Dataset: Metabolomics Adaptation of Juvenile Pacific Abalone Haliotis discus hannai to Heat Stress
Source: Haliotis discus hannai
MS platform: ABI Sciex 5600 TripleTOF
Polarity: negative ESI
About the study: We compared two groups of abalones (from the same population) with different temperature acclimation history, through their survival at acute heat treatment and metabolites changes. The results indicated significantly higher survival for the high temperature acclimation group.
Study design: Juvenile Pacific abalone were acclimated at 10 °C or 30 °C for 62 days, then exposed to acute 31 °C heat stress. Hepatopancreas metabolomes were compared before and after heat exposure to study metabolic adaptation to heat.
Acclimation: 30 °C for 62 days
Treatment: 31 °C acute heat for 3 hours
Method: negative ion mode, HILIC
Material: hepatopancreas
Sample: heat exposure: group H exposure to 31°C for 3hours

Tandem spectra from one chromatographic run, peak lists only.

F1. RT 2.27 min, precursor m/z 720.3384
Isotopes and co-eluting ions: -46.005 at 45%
80.9624(0.30); 122.9737(0.15); 137.9895(0.46); 208.0232(0.15); 215.0231(0.30); 234.0079(0.15); 236.0265(1.00); 301.2215(0.15); 391.2213(0.15); 483.2757(0.30); 484.2710(0.15); 528.3241(0.15); 577.1709(0.15); 581.2498(0.15); 596.3214(0.15); 640.3518(0.15); 646.4615(0.30); 658.2740(0.15)

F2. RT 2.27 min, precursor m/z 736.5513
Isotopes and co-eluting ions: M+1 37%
59.0129(0.04); 227.2047(0.22); 301.2166(0.03); 483.2726(0.03); 662.4739(1.00)

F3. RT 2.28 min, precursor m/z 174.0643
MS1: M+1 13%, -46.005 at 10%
43.0022(0.08); 55.0215(0.08); 61.9869(0.49); 66.0351(0.08); 77.9734(0.08); 79.9565(0.29); 83.0225(0.08); 94.9822(0.08); 100.9359(0.08); 105.0444(0.08); 106.9892(0.10); 110.0723(0.08); 114.9388(0.08); 128.0524(0.89); 129.0642(0.08); 130.0656(1.00); 137.9366(0.20); 155.9478(0.10)

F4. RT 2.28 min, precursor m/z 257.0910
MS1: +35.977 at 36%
41.9981(0.79); 45.0006(0.03); 59.0150(0.03); 61.9891(0.03); 78.9219(0.07); 79.9527(0.07); 80.9649(0.07); 83.0135(0.03); 85.0243(0.03); 96.9591(0.27); 123.0095(0.03); 124.0419(0.07); 125.0346(1.00); 134.0462(0.10); 147.0374(0.03); 149.0345(0.03); 210.9929(0.10); 250.1529(0.07)

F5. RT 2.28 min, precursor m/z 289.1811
59.0140(0.14); 61.9880(0.11); 79.9552(0.07); 80.9662(0.07); 83.0481(0.04); 86.0211(0.04); 91.0385(0.04); 98.0067(0.04); 100.0385(0.11); 106.9833(0.04); 111.0253(0.04); 122.9768(0.11); 124.0122(0.04); 125.0708(0.04); 153.1334(0.18); 185.0553(0.07); 197.1174(1.00); 215.1240(0.52)

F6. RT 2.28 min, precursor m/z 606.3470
79.9577(0.20); 80.9636(0.40); 94.9767(0.20); 119.9705(0.20); 121.9892(0.60); 122.9721(0.80); 137.9878(1.00); 139.9908(0.20); 153.1265(0.20); 153.9815(1.00); 173.0097(0.20); 197.1233(0.20); 215.1220(0.40); 236.0351(0.20); 299.1494(0.20); 483.2570(0.20); 486.1777(0.20); 530.1991(0.40)

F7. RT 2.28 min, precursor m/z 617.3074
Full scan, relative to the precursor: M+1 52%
78.9606(0.13); 122.9737(0.13); 137.9812(0.13); 152.9961(1.00); 171.0118(0.20); 227.2025(0.13); 253.0127(0.20); 303.2418(0.26); 313.0399(0.20); 457.2346(0.26); 513.1909(0.20); 527.2457(0.26); 541.1862(0.37); 542.2001(0.13); 554.2361(0.13); 572.2421(0.13); 573.2275(0.20); 581.2530(0.13)

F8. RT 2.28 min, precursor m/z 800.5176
79.9527(0.11); 121.9939(0.11); 122.9752(1.00); 152.9926(0.11); 167.0090(0.11); 171.0063(0.11); 277.2221(0.11); 303.2369(0.11); 316.0681(0.11); 337.2171(0.11); 483.2787(0.32); 509.2478(0.11); 513.1942(0.11); 541.1731(0.32); 617.2673(0.61); 726.5225(0.32); 742.5071(0.21); 750.5320(0.21)

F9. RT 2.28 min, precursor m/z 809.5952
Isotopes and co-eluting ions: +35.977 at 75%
61.9869(0.33); 122.9768(0.67); 126.9053(0.33); 137.9861(0.33); 277.2198(0.33); 324.0351(0.33); 325.0782(0.33); 357.0672(0.33); 483.2663(0.67); 484.2647(0.33); 665.4141(0.33); 726.4847(0.67); 735.5275(0.33); 740.4981(0.33); 749.4736(0.33); 750.4626(0.33); 752.4929(0.33); 800.5327(1.00)

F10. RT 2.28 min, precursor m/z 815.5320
58.9945(0.06); 61.9913(0.12); 79.9552(0.12); 80.9674(0.12); 122.9815(0.06); 137.9845(1.00); 277.1987(0.06); 483.2725(0.12); 484.2585(0.06); 557.2841(0.06); 668.4190(0.06); 691.2827(0.06); 694.4639(0.12); 695.4679(0.12); 711.2139(0.06); 741.5157(0.43); 753.5148(0.12); 765.5168(0.18)

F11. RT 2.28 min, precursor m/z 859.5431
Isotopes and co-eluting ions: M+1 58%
122.9721(0.06); 137.9894(0.12); 255.2283(0.06); 374.9990(0.06); 407.1289(0.06); 481.7568(0.06); 483.2694(1.00); 484.2832(0.12); 485.2795(0.06); 629.2200(0.06); 741.5502(0.12); 753.5341(0.06); 785.5380(0.12); 798.5300(0.06); 809.5359(0.06); 815.4523(0.06); 815.5527(0.12); 842.2184(0.06)

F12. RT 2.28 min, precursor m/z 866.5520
137.9894(0.16); 140.9885(0.16); 215.0272(0.16); 222.9543(0.08); 255.2350(0.08); 301.2141(0.16); 329.2519(0.08); 480.2527(0.08); 483.2787(0.40); 484.2802(0.08); 486.2831(0.08); 568.2486(0.08); 745.4970(0.16); 785.5538(0.16); 792.5527(1.00); 804.5336(0.16); 806.5598(0.16); 859.4963(0.32)

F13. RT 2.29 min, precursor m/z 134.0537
41.0194(0.20); 42.0008(0.17); 46.0026(0.17); 65.0204(0.40); 66.0123(0.20); 68.0244(0.40); 79.9602(0.20); 80.9674(0.60); 90.0103(0.17); 92.0267(0.60); 106.0305(0.17); 107.0371(1.00); 117.9244(0.17)

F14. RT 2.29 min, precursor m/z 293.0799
41.9999(0.28); 59.0172(0.06); 61.9858(0.11); 78.9169(0.06); 79.9552(0.17); 80.9674(0.11); 94.9836(0.11); 96.9577(0.11); 110.0222(0.06); 115.0352(0.06); 122.9783(0.41); 124.0466(0.11); 137.9845(0.11); 197.1214(0.11); 220.1493(0.71); 221.1555(1.00); 236.1021(0.54); 257.0725(0.23)

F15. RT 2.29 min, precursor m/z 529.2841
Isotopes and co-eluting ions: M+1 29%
78.9581(0.03); 122.9737(0.10); 153.0013(0.13); 171.0063(0.03); 227.0352(0.07); 227.2025(0.04); 245.0493(0.03); 257.2280(0.10); 283.1924(0.03); 301.2141(1.00); 303.2002(0.03); 336.3042(0.03); 351.2122(0.03); 368.0620(0.03); 381.0537(0.03); 437.2172(0.03); 455.2145(0.03)

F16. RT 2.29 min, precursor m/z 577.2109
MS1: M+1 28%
59.0140(0.16); 61.9880(0.03); 71.0156(0.03); 79.9539(0.03); 80.9687(0.03); 81.9542(0.03); 96.9813(0.06); 116.9194(0.03); 122.9752(1.00); 123.9809(0.13); 124.9702(0.77); 206.0092(0.06); 227.0416(0.06); 301.2214(0.24); 399.0877(0.06); 503.1267(0.10); 520.1449(0.10); 529.2546(0.24)

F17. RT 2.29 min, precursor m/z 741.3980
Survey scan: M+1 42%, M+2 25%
255.2395(0.03); 483.2663(1.00); 503.1267(0.03); 577.1776(0.10)

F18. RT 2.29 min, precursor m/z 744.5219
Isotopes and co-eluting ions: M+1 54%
122.9752(0.11); 137.9861(0.06); 139.9825(0.06); 255.2327(0.06); 260.0463(0.06); 281.2494(0.06); 325.2049(0.11); 353.2245(0.06); 436.2803(0.11); 481.7784(0.06); 483.2725(1.00); 484.2832(0.11); 485.2857(0.06); 486.2800(0.17); 583.1858(0.11); 596.3007(0.06); 620.2526(0.06); 684.4163(0.06)

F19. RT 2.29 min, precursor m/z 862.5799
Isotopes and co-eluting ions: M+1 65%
116.9300(0.25); 122.9737(0.50); 137.9927(0.50); 325.1922(0.25); 329.2162(0.25); 378.2253(0.25); 483.2879(0.25); 484.2647(0.25); 660.2331(0.25); 743.4418(0.25); 744.1624(0.25); 744.4882(0.75); 777.4805(0.25); 788.5264(1.00); 800.4770(0.25); 802.5458(0.25); 803.4937(0.25); 812.4734(0.25)

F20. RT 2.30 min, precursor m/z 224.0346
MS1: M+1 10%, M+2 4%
59.0139(0.07); 79.9577(0.84); 80.9674(0.85); 86.0301(0.05); 98.0275(0.05); 106.9818(0.12); 118.0434(0.17); 121.9938(0.07); 124.0106(0.72); 133.9941(0.05); 136.0073(1.00); 150.0243(0.07); 162.0288(0.07); 164.0043(0.10); 166.0189(0.05); 178.0158(0.07); 194.0123(0.12); 206.0193(0.12)

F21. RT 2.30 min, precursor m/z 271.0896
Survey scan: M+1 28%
44.9978(0.11); 61.9869(0.11); 71.0298(0.06); 79.9577(1.00); 80.9699(0.11); 83.0173(0.11); 94.9781(0.06); 96.9618(0.06); 106.9775(0.11); 111.0075(0.06); 122.9752(0.22); 124.0074(0.28); 126.0533(0.06); 136.0090(0.17); 164.0007(0.11); 179.0147(0.22); 180.0220(0.28); 224.0299(0.11)

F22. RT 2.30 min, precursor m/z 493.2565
59.0139(0.03); 79.9627(0.03); 94.9835(0.03); 119.0165(0.03); 122.9752(1.00); 205.0099(0.06); 247.0220(0.12); 259.0274(0.09); 279.2285(0.09); 323.0138(0.06); 381.0426(0.06); 389.0255(0.06); 407.0380(0.06); 421.0578(0.06); 431.0330(0.09); 447.0301(0.06); 449.0706(0.09); 493.2587(0.06)

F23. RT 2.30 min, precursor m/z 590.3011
79.9564(0.02); 80.9674(0.04); 119.9751(0.02); 120.9808(0.02); 122.9705(0.03); 136.8938(0.02); 137.9844(1.00); 227.0309(0.02); 267.0269(0.03); 312.0063(0.04); 486.2054(0.02); 499.2443(0.03); 505.2438(0.02); 514.2036(0.03); 527.2455(0.02); 545.2310(0.02); 546.2191(0.02); 555.2885(0.05)

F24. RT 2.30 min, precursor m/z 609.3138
79.9602(0.07); 81.9516(0.07); 94.9849(0.11); 96.9840(0.04); 122.9752(1.00); 123.9840(0.07); 124.9717(0.59); 137.9894(0.23); 140.9818(0.04); 167.1125(0.07); 227.0394(0.04); 255.2304(0.07); 286.9816(0.04); 351.2278(0.14); 483.2754(0.07); 484.2738(0.07); 505.2344(0.07); 533.1898(0.07)

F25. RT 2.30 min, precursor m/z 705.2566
79.9615(0.20); 122.9752(1.00); 124.9780(0.60); 137.9910(0.20); 140.9918(0.20); 176.0096(0.20); 197.0266(0.20); 197.9330(0.20); 205.0240(0.20); 220.0283(0.80); 221.0259(0.40); 253.0238(0.20); 257.0950(0.20); 351.2252(0.40); 353.2138(0.40); 371.1797(0.40); 483.2847(0.40); 484.2861(0.40)

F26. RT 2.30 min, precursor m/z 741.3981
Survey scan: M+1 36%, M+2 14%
255.2304(0.08); 483.2723(1.00)

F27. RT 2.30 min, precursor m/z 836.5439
255.2416(0.03); 303.2344(0.06); 483.2785(1.00); 484.2738(0.09); 509.2983(0.06); 689.3882(0.03); 691.5042(0.03); 697.3145(0.03); 715.4399(0.03); 716.4476(0.03); 741.3968(0.03); 742.4686(0.03); 744.4381(0.03); 754.3094(0.03); 759.4863(0.06); 762.4907(0.09); 774.5012(0.06); 776.4931(0.06)

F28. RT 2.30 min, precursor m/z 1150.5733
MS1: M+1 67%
137.9927(0.29); 215.0188(0.29); 222.9585(0.29); 303.2270(0.29); 313.2113(0.29); 313.9704(0.29); 330.0249(0.29); 417.1165(0.29); 424.0940(0.29); 483.2723(0.67); 484.2521(0.33); 644.2371(0.67); 715.4249(0.33); 742.4686(0.33); 762.4868(0.33); 774.4542(0.33); 776.4970(0.33); 836.4897(1.00)

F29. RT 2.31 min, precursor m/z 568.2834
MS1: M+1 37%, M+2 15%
61.9891(0.05); 97.0297(0.05); 111.0816(0.05); 122.9752(0.05); 127.0857(0.05); 152.9960(0.05); 155.0803(0.05); 227.0352(0.05); 228.0399(0.05); 255.2304(0.40); 267.0223(0.13); 268.0291(0.05); 340.2172(0.05); 483.2723(1.00); 486.2829(0.10); 488.2652(0.05); 505.2375(0.05); 506.2583(0.13)

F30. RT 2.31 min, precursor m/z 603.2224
96.9549(0.16); 122.9799(0.31); 152.9995(0.31); 227.0288(0.31); 255.2461(0.31); 309.0272(0.16); 324.9894(0.16); 457.2284(0.31); 458.2627(0.16); 482.1361(0.16); 483.2785(1.00); 484.2088(0.31); 486.2953(0.16); 499.1721(0.31); 506.2615(0.31); 527.1777(0.31); 559.2063(0.47); 568.2518(0.47)

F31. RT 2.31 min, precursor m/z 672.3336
122.9752(0.09); 161.0072(0.04); 165.9809(0.04); 215.0168(0.04); 220.0283(0.09); 255.2371(0.09); 281.2399(0.04); 403.2703(0.04); 459.2138(0.04); 483.2754(1.00); 484.2583(0.04); 515.2015(0.04); 527.1777(0.04); 559.1964(0.09); 603.1835(0.04); 603.3527(0.04); 612.2009(0.04); 654.2488(0.04)

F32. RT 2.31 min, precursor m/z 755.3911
78.9568(0.03); 122.9783(0.07); 137.9861(0.07); 186.0104(0.04); 271.0723(1.00); 466.2300(0.03); 483.2816(0.11); 484.2892(0.04); 485.2949(0.03); 493.1776(0.03); 513.7003(0.03); 517.4688(0.03); 521.1484(0.03); 524.1844(0.03); 651.2185(0.07); 672.1335(0.04); 672.2646(0.04); 711.2212(0.04)

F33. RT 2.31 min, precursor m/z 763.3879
122.9767(1.00); 124.0184(0.17); 124.1186(0.17); 124.9717(0.17); 255.2416(0.20); 271.0816(0.40); 279.0242(0.60); 311.1653(0.40); 483.2723(1.00); 505.2407(0.20); 563.2313(0.20); 631.2377(0.20); 689.4990(1.00); 701.2759(0.20); 703.4771(0.20); 713.4454(0.20); 755.4948(0.20); 760.6292(0.20)

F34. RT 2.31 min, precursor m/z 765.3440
61.9880(0.05); 122.9752(0.10); 124.9702(0.05); 137.9844(0.10); 199.1389(0.05); 227.1982(0.05); 243.0208(0.05); 256.2417(0.05); 281.0255(1.00); 311.1604(0.05); 313.1616(0.05); 483.2754(0.24); 484.2861(0.15); 485.2670(0.05); 689.5026(0.10); 690.5289(0.10); 691.5300(0.41); 763.3408(0.15)

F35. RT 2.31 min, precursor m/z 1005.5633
137.9861(0.03); 255.2304(0.10); 281.0278(0.10); 481.3064(0.03); 483.0314(0.03); 483.2754(1.00); 484.2707(0.07); 499.1532(0.03); 521.1099(0.03); 529.0217(0.03); 591.1983(0.03); 690.5326(0.07); 691.5189(0.07); 765.2794(0.03); 765.5283(0.03); 767.2984(0.03); 925.3405(0.03); 1002.2939(0.03)

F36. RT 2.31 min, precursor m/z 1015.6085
134.9866(0.09); 139.9808(0.10); 152.9995(0.09); 166.0189(0.09); 188.9931(0.09); 229.0874(0.09); 483.2569(1.00); 484.2707(0.10); 485.2763(0.10); 509.2762(0.30); 529.2512(0.10); 530.2571(0.20); 531.2835(0.40); 531.9380(0.10); 1005.5176(0.77); 1005.6603(0.10); 1005.8029(0.10); 1006.5250(0.10)

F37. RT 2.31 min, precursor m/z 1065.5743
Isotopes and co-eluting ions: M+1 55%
112.9541(0.08); 197.1311(0.08); 214.0350(0.08); 278.9045(0.08); 309.9964(0.08); 333.0263(0.08); 415.2702(0.08); 452.2389(0.08); 481.7751(0.08); 483.2661(1.00); 484.2614(0.19); 509.2762(0.09); 531.2187(0.09); 541.2350(0.09); 543.2443(0.09); 581.2358(0.58); 1005.4865(0.52); 1015.5422(0.59)

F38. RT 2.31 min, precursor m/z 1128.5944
112.9885(0.04); 483.2878(0.09); 484.2614(0.02); 485.2949(0.02); 581.2494(0.04); 642.2803(0.02); 643.1567(0.02); 644.2478(1.00); 645.2183(0.04); 989.5172(0.02); 1005.4998(0.04); 1065.5392(0.11); 1068.4036(0.02)

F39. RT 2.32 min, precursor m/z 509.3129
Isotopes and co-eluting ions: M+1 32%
152.9943(0.08); 227.0309(0.03); 281.2470(1.00)

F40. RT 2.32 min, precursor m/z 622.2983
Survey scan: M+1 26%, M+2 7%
79.9577(0.04); 80.9649(0.05); 137.9861(1.00); 255.2349(0.05); 281.2493(0.17); 483.2754(0.14); 509.2888(0.09)

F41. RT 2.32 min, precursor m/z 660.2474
79.9577(0.10); 80.9699(0.05); 93.9687(0.04); 119.9782(0.04); 122.9736(0.05); 137.9861(0.90); 153.9710(0.05); 171.0963(0.04); 199.1469(0.04); 205.0321(0.04); 206.0152(0.10); 207.0230(0.04); 208.0129(0.05); 225.1841(0.04); 255.2349(0.10); 483.2816(1.00); 484.2800(0.10); 660.2437(0.10)

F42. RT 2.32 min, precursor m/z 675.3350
61.9891(0.03); 72.9770(0.03); 122.9830(0.03); 124.0137(0.03); 129.0163(0.32); 137.9861(0.03); 147.0272(0.03); 171.0007(0.03); 191.0173(1.00); 255.2304(0.10); 483.2631(0.91); 483.5628(0.03); 484.2738(0.07); 485.2856(0.03); 563.2313(0.03); 615.2681(0.03); 643.1995(0.03); 660.2112(0.03)

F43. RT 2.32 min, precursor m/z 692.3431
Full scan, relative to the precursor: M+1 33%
79.9577(0.02); 122.9783(0.07); 137.9894(0.02); 162.0234(0.02); 191.0232(0.02); 205.0301(0.04); 206.0092(0.07); 207.0290(0.04); 208.0251(1.00); 224.0194(0.02); 255.2259(0.07); 483.2723(0.53); 484.2738(0.04); 485.2918(0.02); 485.4961(0.02); 630.2354(0.02); 660.2943(0.02); 675.4311(0.02)

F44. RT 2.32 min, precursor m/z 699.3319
79.9615(0.04); 96.9577(0.04); 208.0291(0.06); 215.0230(1.00); 483.2754(0.11)

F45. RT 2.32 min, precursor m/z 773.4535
122.9721(0.03); 153.0064(0.03); 215.0168(0.05); 255.2327(0.03); 483.2692(1.00); 484.2800(0.03)

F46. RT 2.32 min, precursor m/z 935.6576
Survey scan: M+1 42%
451.2472(0.08); 483.2692(1.00)

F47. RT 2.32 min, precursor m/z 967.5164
483.2723(1.00)

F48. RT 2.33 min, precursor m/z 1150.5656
483.2692(1.00)

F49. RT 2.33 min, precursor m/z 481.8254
79.9577(0.20); 122.9799(0.60); 126.9036(0.17); 136.0008(0.17); 137.9976(0.20); 139.9924(0.17); 153.0030(0.20); 154.0059(0.17); 156.0039(0.17); 165.8922(0.17); 171.0044(0.20); 179.0711(0.17); 206.0112(0.20); 224.0194(0.20); 245.0426(0.20); 253.2205(1.00); 254.2234(0.40); 409.2411(0.20)

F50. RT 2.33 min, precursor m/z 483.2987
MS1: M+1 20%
152.9960(0.20); 227.0330(0.06); 245.0426(0.05); 255.2461(1.00)

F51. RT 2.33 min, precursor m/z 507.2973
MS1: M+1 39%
152.9978(0.03); 255.2349(1.00); 483.2723(0.57)

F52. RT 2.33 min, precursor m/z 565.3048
112.9541(0.02); 152.9960(0.03); 227.0288(0.05); 255.2327(0.45); 279.2285(0.04); 483.2754(1.00); 547.2312(0.04)

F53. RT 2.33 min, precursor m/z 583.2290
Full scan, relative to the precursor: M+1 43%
78.9593(0.13); 98.9550(0.11); 100.9330(0.08); 122.9736(0.08); 152.9960(0.08); 171.0099(0.08); 172.9579(0.11); 227.0330(0.16); 236.9254(0.27); 252.9187(0.08); 255.2282(0.11); 270.9243(0.08); 278.9374(0.08); 475.1570(0.25); 483.2692(1.00); 492.1607(0.13); 535.1678(0.17); 547.1852(0.15)

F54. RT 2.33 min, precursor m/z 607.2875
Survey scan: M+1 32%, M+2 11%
79.9577(0.03); 94.9822(0.02); 122.9767(1.00)

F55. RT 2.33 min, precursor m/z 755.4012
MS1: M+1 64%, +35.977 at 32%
79.9602(0.05); 94.9712(0.02); 122.9752(1.00); 246.1107(0.02); 255.2237(0.02); 271.0723(0.72); 271.1834(0.02); 424.8960(0.02); 483.2692(0.16); 484.2707(0.05); 487.2193(0.02); 490.8335(0.02); 563.2079(0.02); 599.1831(0.02); 601.1971(0.02); 607.2769(0.02); 679.1798(0.02); 711.2100(0.02)

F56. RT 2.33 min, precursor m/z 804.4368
122.9736(0.04); 140.9835(0.02); 152.9943(0.02); 255.2439(0.06); 271.0793(0.06); 320.0730(0.02); 351.1936(0.02); 481.7628(0.02); 483.2600(1.00); 483.4361(0.02); 484.2769(0.09); 680.2533(0.02); 730.5012(0.04); 744.4650(0.02); 754.4908(0.02); 755.1974(0.02); 755.3016(0.02); 755.5025(0.04)

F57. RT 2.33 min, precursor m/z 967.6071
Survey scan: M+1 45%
483.2692(1.00)

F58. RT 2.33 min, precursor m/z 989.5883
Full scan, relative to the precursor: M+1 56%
483.2692(1.00)

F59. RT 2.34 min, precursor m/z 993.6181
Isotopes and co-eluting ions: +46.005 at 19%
483.2723(0.38); 509.2825(0.26); 989.5305(1.00)

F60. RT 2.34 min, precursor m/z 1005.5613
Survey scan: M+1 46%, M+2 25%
122.9830(0.03); 147.1107(0.03); 152.9978(0.03); 177.0478(0.03); 206.0415(0.03); 208.0433(0.03); 224.0383(0.03); 243.0120(0.03); 255.2282(0.03); 483.2692(1.00); 484.2707(0.03); 508.2777(0.03); 509.2952(0.22); 520.2601(0.03); 767.2595(0.09); 989.5349(0.06); 993.5441(0.06); 1002.3251(0.06)
